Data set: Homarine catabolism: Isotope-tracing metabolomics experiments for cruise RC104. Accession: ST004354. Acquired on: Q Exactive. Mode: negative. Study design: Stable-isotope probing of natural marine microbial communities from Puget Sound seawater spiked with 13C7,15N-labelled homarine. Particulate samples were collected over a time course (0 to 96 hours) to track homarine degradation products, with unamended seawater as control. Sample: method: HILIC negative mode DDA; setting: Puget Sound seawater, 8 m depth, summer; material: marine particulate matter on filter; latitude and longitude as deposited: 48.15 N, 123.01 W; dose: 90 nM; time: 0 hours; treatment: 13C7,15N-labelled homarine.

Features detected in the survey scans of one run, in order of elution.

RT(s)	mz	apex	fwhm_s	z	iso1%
614	76.958	1.3e4	15	-	-
614	154.086	1.2e4	19	-	-
615	193.978	2.1e4	24	-	-
615	156.990	1.9e4	10	-	-
616	108.918	2.1e4	20	-	-
616	61.005	1.7e4	19	-	-
616	146.024	1.5e4	13	-	-
618	246.057	7.4e4	64	-	-
618	198.954	5.5e4	45	-	-
618	110.933	3.1e4	54	-	-
618	144.969	2.9e4	14	-	-
618	99.019	2.7e4	8	-	-
619	116.003	5.6e4	15	-	-
619	195.975	3.0e4	28	-	-
619	210.931	2.9e4	42	-	-
619	163.027	2.7e4	13	-	-
619	90.008	2.2e4	15	-	-
619	189.077	1.9e4	9	-	-
619	96.986	1.8e4	26	-	-
619	177.859	1.5e4	62	-	-
619	91.965	1.5e4	14	-	-
619	185.949	1.3e4	39	-	-
619	99.924	1.2e4	25	-	-
619	96.055	1.2e4	9	-	-
621	63.991	5.3e4	61	-	-
621	118.000	5.0e4	43	-	-
621	123.948	3.1e4	18	-	-
621	96.953	2.6e4	10	-	-
621	132.953	1.6e4	35	-	-
621	170.881	1.5e4	10	-	-
621	101.023	1.3e4	8	-	-
621	222.971	1.3e4	9	-	-
621	171.019	1.2e4	21	-	-
622	89.968	6.8e4	29	-	-
622	87.007	3.2e4	72	-	-
622	99.019	2.7e4	11	-	-
622	157.051	2.4e4	10	-	-
622	220.974	1.4e4	16	-	-
623	142.972	8.1e4	26	-	-
623	140.975	6.1e4	28	-	-
623	108.901	4.6e4	62	-	-
623	159.076	3.1e4	18	-	-
623	95.984	1.8e4	37	-	-
623	228.069	1.4e4	12	-	-
623	270.111	1.3e4	10	-	-
624	112.984	4.6e4	72	-	-
624	184.006	3.9e4	39	-	-
624	125.945	3.4e4	26	-	-
624	119.034	1.7e4	26	-	-
625	232.924	1.5e4	37	-	-
627	102.018	2.4e4	56	-	-
627	133.031	1.2e4	7	-	-
628	96.953	2.9e4	5	-	-
628	197.972	2.6e4	8	-	-
628	171.077	2.0e4	19	-	-
628	129.054	1.5e4	50	-	-
628	332.916	1.2e4	9	-	-
629	61.036	3.4e4	25	-	-
629	160.843	1.7e4	5	-	-
629	130.995	1.6e4	18	-	-
631	130.050	2.4e4	32	-	-
631	96.722	2.2e4	21	-	-
631	211.279	2.1e4	10	-	-
631	106.921	1.9e4	33	-	-
631	168.884	1.3e4	6	-	-
631	212.237	1.2e4	14	-	-
632	110.898	3.9e4	63	-	-
632	166.834	3.0e4	24	-	-
632	187.061	2.1e4	16	-	-
632	338.965	1.8e4	11	-	-
632	150.860	1.4e4	9	-	-
633	163.062	5.7e4	7	-	-
633	98.023	4.9e4	18	-	-
633	110.035	4.7e4	9	-	-
633	93.008	4.4e4	7	-	-
633	111.019	3.0e4	9	-	-
633	116.034	2.9e4	33	-	-
633	108.019	2.8e4	11	-	-
633	172.027	2.7e4	11	-	-
633	138.066	2.7e4	19	-	-
633	116.024	2.4e4	16	-	-
633	121.039	2.3e4	24	-	-
633	161.046	2.0e4	20	-	-
633	340.963	1.2e4	9	-	-
633	254.938	1.1e4	10	-	-
634	122.035	8.4e4	6	-	-
634	121.051	8.4e4	5	-	-
634	136.050	8.2e4	7	-	-
634	148.051	7.8e4	7	-	-
634	133.051	7.4e4	5	-	-
634	68.013	7.4e4	8	-	-
634	159.066	6.7e4	9	-	-
634	107.024	6.7e4	7	-	-
634	118.040	6.0e4	5	-	-
634	171.067	5.4e4	10	-	-
634	82.028	5.4e4	6	-	-
634	124.050	5.3e4	7	-	-
634	157.051	5.3e4	6	-	-
634	150.066	4.5e4	6	-	-
634	65.997	4.5e4	9	-	-
634	125.034	4.3e4	4	-	-
634	95.024	3.8e4	15	-	-
634	186.078	3.8e4	7	-	-
634	99.019	3.7e4	9	-	-
634	105.018	3.1e4	26	-	-
634	96.008	2.8e4	11	-	-
634	146.035	2.7e4	15	-	-
634	149.046	2.6e4	13	-	-
634	113.034	2.4e4	5	-	-
634	96.953	1.9e4	6	-	-
634	118.003	1.6e4	26	-	-
634	284.267	1.5e4	8	-	-
634	173.081	1.5e4	14	-	-
634	89.013	1.5e4	23	-	-
634	108.055	1.5e4	13	-	-
634	152.883	1.2e4	21	-	-
636	170.913	6.8e4	55	-	-
636	160.060	6.0e4	27	-	-
636	171.831	4.0e4	16	-	-
636	161.841	1.7e4	5	-	-
636	207.846	1.6e4	13	-	-
636	174.827	1.6e4	21	-	-
637	226.809	5.1e4	11	-	-
637	128.034	3.1e4	43	-	-
637	62.984	2.8e4	50	-	-
637	129.091	1.8e4	18	-	-
638	61.003	1.5e4	22	-	-
639	250.048	5.1e4	56	-	-
639	61.036	3.2e4	19	-	-
639	219.045	3.1e4	18	-	-
639	97.216	2.1e4	35	-	-
639	123.666	1.3e4	54	-	-
639	93.016	1.2e4	11	-	-
641	217.048	7.0e4	17	-	-
641	159.066	3.2e4	8	-	-
641	181.071	2.6e4	17	-	-
641	195.935	1.6e4	14	-	-
641	100.039	1.3e4	15	-	-
641	138.030	1.1e4	12	-	-
642	100.970	4.2e4	57	-	-
642	121.028	2.5e4	34	-	-
642	130.050	2.0e4	19	-	-
642	61.026	1.7e4	28	-	-
643	137.944	3.8e4	33	-	-
643	171.831	3.6e4	8	-	-
643	242.786	2.1e4	30	-	-
643	137.891	1.7e4	13	-	-
644	110.933	5.4e4	32	-	-
644	172.910	2.8e4	40	-	-
644	186.850	2.4e4	18	-	-
644	248.973	1.5e4	9	-	-
644	61.002	1.3e4	54	-	-
645	133.031	1.9e4	13	-	-
645	167.020	1.8e4	22	-	-
646	96.953	2.9e4	12	-	-
646	240.789	2.7e4	23	-	-
646	112.998	2.7e4	30	-	-
646	96.986	2.4e4	48	-	-
646	174.076	2.2e4	24	-	-
646	61.005	1.3e4	9	-	-
648	158.846	3.7e4	7	-	-
648	188.847	2.9e4	38	-	-
648	160.843	1.9e4	13	-	-
648	396.912	1.8e4	11	-	-
648	204.825	1.1e4	12	-	-
649	136.880	4.2e4	14	-	-
649	227.809	3.1e4	18	-	-
649	135.883	2.8e4	26	-	-
649	169.916	2.7e4	23	-	-
649	96.951	2.4e4	65	-	-
649	398.909	2.3e4	24	-	-
649	284.768	2.2e4	33	-	-
649	190.844	1.9e4	23	-	-
649	185.927	1.7e4	28	-	-
649	139.941	1.4e4	12	-	-
650	161.902	3.2e4	28	-	-
650	132.899	2.1e4	39	-	-
650	142.050	1.5e4	34	-	-
650	338.966	1.5e4	7	-	-
650	191.877	1.4e4	21	-	-
651	131.035	8.2e4	8	-	-
651	130.040	6.3e4	21	-	-
651	99.969	6.2e4	57	-	-
651	93.008	4.6e4	7	-	-
651	171.831	4.4e4	6	-	-
651	157.051	4.3e4	15	-	-
651	167.078	3.2e4	26	-	-
651	119.024	2.9e4	16	-	-
651	159.067	2.8e4	12	-	-
651	162.066	2.4e4	10	-	-
651	144.056	2.3e4	18	-	-
651	230.803	2.0e4	19	-	-
651	165.077	1.7e4	32	-	-
652	190.876	4.8e4	34	-	-
652	166.834	3.5e4	18	-	-
652	246.046	2.1e4	17	-	-
652	205.849	2.0e4	15	-	-
652	76.958	1.9e4	41	-	-
654	228.806	4.6e4	24	-	-
654	207.846	2.7e4	20	-	-
